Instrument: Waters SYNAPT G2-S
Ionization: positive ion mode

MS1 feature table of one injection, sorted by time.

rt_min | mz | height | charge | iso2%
10.25 | 827.649 | 3.7e2 | - | -
10.25 | 781.583 | 3.7e2 | - | -
10.26 | 703.506 | 4.1e3 | 2 | -
10.26 | 848.767 | 5.6e2 | - | -
10.26 | 733.536 | 4.4e2 | 1 | -
10.26 | 635.393 | 4.4e2 | - | -
10.26 | 680.505 | 4.2e2 | - | -
10.26 | 683.515 | 3.9e2 | - | -
10.26 | 748.554 | 3.8e2 | - | -
10.26 | 217.105 | 3.7e2 | - | -
10.26 | 561.361 | 3.6e2 | - | -
10.28 | 681.493 | 6.2e3 | 2 | -
10.28 | 466.535 | 1.1e3 | 1 | -
10.28 | 705.504 | 5.0e2 | - | -
10.28 | 831.691 | 4.3e2 | - | -
10.28 | 815.716 | 3.9e2 | - | -
10.28 | 842.668 | 3.7e2 | - | -
10.28 | 829.728 | 3.6e2 | - | -
10.28 | 621.453 | 3.6e2 | - | -
10.30 | 803.652 | 5.6e2 | - | -
10.30 | 817.647 | 3.8e2 | - | -
10.31 | 379.194 | 3.9e2 | - | -
10.33 | 420.345 | 1.6e3 | 1 | -
10.35 | 859.605 | 1.2e3 | 1 | -
10.35 | 507.367 | 5.3e2 | - | -
10.35 | 747.550 | 5.2e2 | - | -
10.35 | 875.581 | 4.8e2 | - | -
10.35 | 920.715 | 4.3e2 | - | -
10.35 | 311.295 | 4.1e2 | - | -
10.35 | 523.339 | 3.6e2 | - | -
10.37 | 585.428 | 8.8e2 | - | -
10.37 | 607.445 | 8.2e2 | - | -
10.38 | 562.915 | 1.7e3 | 2 | -
10.40 | 541.403 | 1.5e3 | - | -
10.40 | 649.409 | 4.9e2 | - | -
10.40 | 1046.758 | 4.7e2 | - | -
10.40 | 566.394 | 4.3e2 | - | -
10.40 | 747.563 | 4.2e2 | - | -
10.40 | 635.492 | 4.1e2 | - | -
10.40 | 504.437 | 3.6e2 | - | -
